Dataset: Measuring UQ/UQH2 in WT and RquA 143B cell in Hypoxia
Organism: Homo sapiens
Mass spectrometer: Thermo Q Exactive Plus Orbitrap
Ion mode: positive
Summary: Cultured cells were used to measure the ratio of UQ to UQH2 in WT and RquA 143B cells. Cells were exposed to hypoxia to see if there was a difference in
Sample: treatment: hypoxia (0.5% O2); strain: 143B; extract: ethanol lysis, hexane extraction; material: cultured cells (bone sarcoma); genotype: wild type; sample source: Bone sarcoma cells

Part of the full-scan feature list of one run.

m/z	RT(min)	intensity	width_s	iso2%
626.592	4.56	2.5e5	2	-
644.597	4.56	2.2e5	3	-
666.575	4.56	2.1e5	2	-
627.455	4.58	8.9e5	2	9
860.697	4.58	4.7e5	2	23
838.723	4.58	2.7e5	3	-
616.628	4.58	2.2e5	1	-
822.661	4.58	1.7e5	1	-
834.683	4.60	2.9e6	4	-
813.703	4.60	1.2e6	5	-
651.553	4.60	6.8e5	2	10
615.630	4.61	1.1e6	8	-
850.655	4.61	3.9e5	3	22
626.616	4.61	1.9e5	3	-
812.701	4.61	2.2e6	5	-
794.696	4.61	1.1e6	5	11
814.701	4.61	3.2e5	2	-
623.386	4.62	4.2e5	2	9
836.571	4.63	1.8e5	3	-
727.465	4.65	4.2e5	3	-
764.562	4.65	2.5e5	3	-
664.271	4.65	2.1e5	3	-
708.511	4.65	5.4e6	5	13
736.542	4.65	4.9e6	3	13
750.521	4.65	8.1e5	4	-
731.490	4.65	5.5e5	3	-
752.537	4.65	1.7e5	5	-
663.454	4.65	8.3e7	3	11
685.434	4.65	6.5e6	2	11
607.391	4.65	2.8e6	2	9
701.409	4.65	1.6e6	2	19
616.637	4.65	4.1e5	4	-
628.619	4.65	2.8e5	2	-
722.508	4.65	2.0e5	3	-
663.756	4.65	2.0e5	2	-
852.661	4.65	1.7e5	0	-
680.480	4.65	1.3e7	3	12
663.220	4.65	5.6e5	2	12
663.689	4.65	4.7e5	3	-
763.581	4.65	3.8e5	4	-
611.596	4.65	1.9e5	2	-
732.938	4.65	1.9e5	2	-
726.461	4.66	8.4e5	2	-
751.525	4.66	4.1e5	4	-
663.153	4.66	2.2e5	3	-
852.667	4.69	1.7e5	5	18
821.635	4.69	2.4e5	4	-
836.699	4.70	1.7e6	4	17
814.725	4.70	1.3e6	5	22
652.661	4.70	3.9e5	5	-
822.639	4.70	2.4e5	4	-
795.639	4.71	3.8e5	2	-
796.601	4.71	7.4e5	4	-
749.624	4.71	3.8e5	3	-
617.507	4.71	3.6e5	2	-
820.611	4.71	3.0e5	3	-
848.690	4.71	2.7e5	3	-
798.642	4.71	2.6e5	3	-
655.562	4.71	2.3e5	2	-
776.652	4.71	2.1e5	4	-
824.660	4.71	2.0e5	3	-
646.613	4.72	3.3e6	2	-
628.603	4.72	3.3e6	2	-
668.595	4.72	1.9e6	2	11
602.587	4.72	1.8e6	4	-
774.635	4.72	1.6e6	4	-
808.580	4.72	1.5e6	4	-
772.621	4.72	1.1e6	3	-
720.588	4.72	1.0e6	4	10
784.581	4.72	9.5e5	4	-
744.590	4.72	6.9e5	4	-
763.599	4.72	4.6e5	4	-
770.603	4.72	4.6e5	4	-
794.693	4.72	3.7e5	1	-
797.606	4.72	3.4e5	4	-
767.577	4.72	2.3e5	4	-
794.591	4.72	2.3e5	6	-
849.697	4.72	1.7e5	4	-
620.598	4.72	1.5e6	4	-
811.594	4.72	2.3e5	4	-
692.557	4.72	2.1e5	4	-
642.578	4.73	9.0e5	3	12
616.551	4.73	4.6e5	2	-
640.642	4.76	2.6e5	13	-
679.584	4.77	6.4e5	2	11
657.592	4.80	2.0e5	6	-
656.594	4.81	3.5e5	5	-
634.615	4.82	8.0e5	5	-
616.606	4.82	7.7e5	5	-
610.610	4.84	4.5e5	3	-
611.601	4.84	2.1e5	14	-
608.596	4.86	4.1e5	3	-
638.653	4.86	1.7e5	12	-
603.522	4.87	4.2e5	4	-
836.693	4.87	2.1e5	5	-
862.714	4.87	5.4e5	6	-
840.738	4.87	3.0e5	6	-
645.541	4.87	2.0e5	2	-
611.612	4.87	1.8e5	3	-
649.466	4.87	8.7e5	2	-
794.586	4.87	3.2e5	5	-
815.700	4.87	1.9e5	4	-
647.459	4.88	7.8e6	2	-
750.408	4.88	5.3e5	4	62
834.598	4.88	2.5e5	4	-
864.723	4.88	2.1e5	5	-
776.651	4.88	2.0e5	4	-
619.526	4.88	3.0e5	2	-
814.630	4.89	3.6e5	2	-
798.643	4.89	2.4e5	4	-
824.658	4.89	2.0e5	4	-
812.611	4.89	2.1e5	4	-
636.629	4.89	2.7e5	5	-
610.185	4.90	2.6e6	3	45
670.610	4.90	4.3e6	3	12
686.586	4.90	2.4e5	3	16
630.619	4.91	6.9e6	5	-
648.629	4.91	6.7e6	5	-
610.595	4.93	4.2e5	25	-
674.644	4.93	2.3e5	4	15
656.636	4.93	1.9e5	4	-
604.604	4.96	3.3e6	4	-
622.614	4.96	3.0e6	4	-
644.594	4.96	8.0e5	4	15
606.617	5.01	3.9e5	6	-
651.648	5.02	1.6e6	5	-
650.645	5.03	3.4e6	5	-
652.653	5.03	4.1e5	5	-
616.636	5.03	2.7e5	10	-
663.642	5.04	1.7e5	5	-
672.626	5.05	4.4e5	5	-
684.628	5.05	2.6e5	4	-
662.646	5.06	3.5e5	5	-
644.629	5.06	3.8e5	5	-
624.629	5.08	2.7e6	3	14
646.611	5.08	4.3e5	4	-
814.626	5.08	2.7e5	5	-
616.625	5.08	2.0e5	2	-
618.619	5.09	1.4e6	3	13
636.629	5.09	1.2e6	4	-
658.610	5.10	7.2e5	3	12
615.622	5.10	5.2e5	2	-
600.610	5.14	2.9e5	12	-
640.642	5.15	2.2e5	65	-
615.586	5.16	9.0e5	7	-
616.574	5.16	4.4e5	1	-
638.650	5.17	3.2e5	8	-
676.661	5.18	8.4e5	4	14
658.650	5.18	7.7e5	4	16
684.203	5.18	3.4e6	3	51
698.642	5.18	2.8e5	4	-
672.626	5.22	1.8e6	6	-
632.634	5.23	7.6e6	6	-
650.645	5.23	7.2e6	6	-
674.633	5.24	2.3e5	5	-
634.644	5.24	1.2e6	6	-
635.651	5.25	3.4e5	6	-
615.622	5.25	7.4e5	4	-
608.642	5.27	3.2e5	3	-
616.626	5.27	2.3e5	7	-
678.675	5.32	3.0e5	5	-
652.660	5.39	3.1e6	6	11
664.660	5.40	3.1e5	6	-
646.651	5.40	2.7e5	7	-
615.631	5.55	7.9e5	100	-
637.670	5.57	3.6e5	5	-
636.666	5.58	7.9e5	5	-
678.676	5.60	8.2e5	7	-
660.666	5.60	6.6e5	7	19
700.659	5.60	2.2e5	6	14
679.679	5.61	4.0e5	7	-
760.221	5.71	1.0e6	5	-
762.220	5.71	2.4e5	5	15
759.223	5.72	1.2e6	5	-
758.223	5.73	1.7e6	5	-
761.221	5.73	5.2e5	5	-
870.586	5.73	1.9e5	4	-
863.690	5.85	3.6e5	5	24
880.719	5.85	3.2e5	5	23
885.672	5.86	2.0e5	4	28
628.626	5.97	1.7e5	1	-
628.624	6.03	2.1e5	14	-
628.627	6.22	1.9e5	1	-
628.623	6.30	2.0e5	29	-
832.240	6.58	7.2e5	8	70
640.644	6.73	1.7e5	91	-
628.626	6.99	1.9e5	28	-
881.757	7.02	1.9e5	7	-
855.740	7.10	2.0e5	7	22
628.626	7.40	1.8e5	33	-
907.261	7.65	3.6e5	11	-
906.259	7.66	4.2e5	11	-
909.259	7.67	1.9e5	11	-
788.894	8.68	2.3e5	67	-
811.598	9.70	3.4e5	1	-
790.526	9.71	5.1e6	2	-
792.590	9.71	3.4e6	5	-
808.587	9.71	3.1e6	5	-
706.531	9.71	2.4e6	2	-
722.500	9.71	1.0e6	1	-
836.629	9.71	7.9e5	3	-
806.587	9.71	7.9e5	4	-
800.659	9.71	6.5e5	1	-
742.543	9.71	6.1e5	3	-
838.643	9.71	3.1e5	1	-
832.602	9.71	2.8e5	4	-
860.630	9.71	2.8e5	1	-
840.665	9.71	2.8e5	1	-
862.652	9.71	2.5e5	1	67
848.655	9.71	2.5e5	1	-
743.571	9.71	2.1e5	5	-
760.586	9.71	1.4e7	6	26
786.601	9.71	1.1e7	6	-
788.617	9.71	1.0e7	5	-
774.640	9.71	6.6e6	4	-
796.593	9.71	3.8e6	3	-
780.591	9.71	3.8e6	3	-
772.623	9.71	3.5e6	5	-
764.518	9.71	3.0e6	2	-
748.627	9.71	2.9e6	4	8
744.591	9.71	2.7e6	6	-
782.576	9.71	1.8e6	4	-
822.617	9.71	1.3e6	3	-
812.624	9.71	1.2e6	5	-
820.622	9.71	1.0e6	4	-
798.639	9.71	9.1e5	4	-
824.651	9.71	9.0e5	1	-
818.603	9.71	8.4e5	5	-
804.604	9.71	8.1e5	3	-
752.557	9.71	7.8e5	3	-
776.660	9.71	7.8e5	1	-
730.578	9.71	4.6e5	3	-
825.664	9.71	4.4e5	1	-
724.527	9.71	4.1e5	2	-
850.657	9.71	4.1e5	1	-
847.465	9.71	3.2e5	1	-
851.672	9.71	2.1e5	1	-
816.552	9.71	2.1e5	1	-
818.051	9.71	2.1e5	1	-
812.057	9.71	1.8e5	2	-
864.662	9.71	1.7e5	2	-
746.585	9.71	1.1e7	4	-
740.524	9.71	3.6e6	5	-
754.574	9.71	1.5e6	2	27
771.612	9.71	7.2e5	5	-
802.632	9.71	3.8e5	3	-
649.519	9.71	2.6e5	1	-
728.558	9.71	2.6e5	3	-
798.038	9.71	2.5e5	3	-
820.062	9.71	2.1e5	2	-
813.056	9.71	2.0e5	2	-
787.039	9.71	2.0e5	1	-
778.575	9.71	1.1e6	3	-
795.605	9.71	6.0e5	5	-
817.539	9.71	2.2e5	0	-
901.510	9.71	1.9e5	3	-
623.501	9.71	1.7e5	2	-
605.549	9.72	7.8e5	3	-
807.591	9.72	4.3e5	3	-
753.555	9.72	4.0e5	3	-
795.056	9.72	3.3e5	3	-
801.051	9.72	3.2e5	3	-
797.042	9.72	2.7e5	2	-
794.047	9.72	2.6e5	3	-
799.047	9.72	2.4e5	3	-
802.059	9.72	4.0e5	3	-
736.579	9.72	3.7e5	6	-
848.474	9.72	3.1e5	3	-
788.044	9.72	3.0e5	3	-
776.032	9.72	3.0e5	3	-
809.085	9.72	2.8e5	3	-
806.053	9.72	2.8e5	3	-
805.045	9.72	2.8e5	2	-
804.041	9.72	2.7e5	1	-
790.043	9.72	2.5e5	1	-
807.061	9.72	2.5e5	3	-
810.079	9.72	2.5e5	3	-
731.581	9.72	2.3e5	3	-
785.022	9.72	2.1e5	2	-
808.064	9.72	2.1e5	1	-
768.036	9.72	2.1e5	3	-
862.492	9.72	4.0e5	2	-
800.047	9.72	2.6e5	2	-
819.060	9.72	2.5e5	2	-
793.032	9.72	2.2e5	3	-
836.493	9.72	1.9e5	3	-
831.586	9.72	1.7e5	2	-
803.501	9.72	4.1e5	2	-
796.063	9.72	3.7e5	3	-
775.027	9.72	3.5e5	3	-
782.047	9.72	3.4e5	3	-
853.501	9.72	3.2e5	1	-
837.507	9.72	3.1e5	1	59
816.565	9.72	2.4e5	1	-
874.504	9.72	2.2e5	3	-
769.046	9.72	2.0e5	2	-
870.506	9.72	2.0e5	2	-
786.040	9.72	1.9e5	3	-
828.644	9.72	1.8e5	2	-
863.505	9.72	5.1e5	3	-
889.522	9.72	3.7e5	3	-
849.499	9.72	3.6e5	2	-
803.061	9.72	3.3e5	3	-
891.533	9.72	3.3e5	3	-
815.073	9.72	2.9e5	2	-
853.490	9.72	2.8e5	2	-
792.026	9.72	2.2e5	3	-
873.495	9.72	1.7e5	3	-
847.460	9.73	3.7e5	2	-
789.033	9.73	3.7e5	3	51
890.525	9.73	3.4e5	3	-
816.073	9.73	3.2e5	1	-
783.044	9.73	2.9e5	3	-
876.520	9.73	2.3e5	3	-
877.532	9.73	2.3e5	2	-
784.032	9.73	2.2e5	2	-
860.500	9.73	2.1e5	2	-
804.464	9.73	2.0e5	2	-
774.035	9.73	2.0e5	1	-
857.498	9.73	1.7e5	2	-
861.482	9.73	3.4e5	3	-
888.515	9.73	3.1e5	3	-
805.457	9.73	2.9e5	2	-
852.503	9.73	2.4e5	2	-
762.037	9.73	1.9e5	2	-
757.584	9.73	1.7e5	2	-
864.012	9.73	1.7e5	2	-
722.515	9.73	4.1e5	1	-
887.508	9.73	2.7e5	3	-
801.528	9.73	2.5e5	2	-
865.512	9.73	2.5e5	3	-
781.043	9.73	2.4e5	3	-
879.512	9.73	2.2e5	3	80
867.516	9.73	1.8e5	3	-
818.077	9.73	1.7e5	2	-
886.502	9.73	2.2e5	3	-
871.515	9.73	1.9e5	3	-
846.493	9.73	2.3e5	1	-
873.510	9.73	2.3e5	2	-
856.492	9.74	2.0e5	2	-
777.524	9.74	1.8e5	2	-
858.016	9.74	1.7e5	1	-
821.632	9.74	3.7e5	4	-
868.509	9.74	2.2e5	3	-
823.470	9.74	2.0e5	2	-
866.507	9.74	2.0e5	2	-
748.531	9.74	4.4e6	6	-
817.705	9.74	4.1e5	2	-
841.730	9.74	2.7e5	5	-
858.498	9.74	1.9e5	2	-
852.491	9.74	1.7e5	1	-
875.513	9.74	2.0e5	1	-
860.620	9.74	1.9e5	2	-
801.662	9.74	1.9e5	4	-
825.667	9.75	2.4e5	4	-
722.598	9.78	2.0e5	6	-
824.645	9.89	1.9e5	1	-
791.559	9.95	2.1e5	1	-
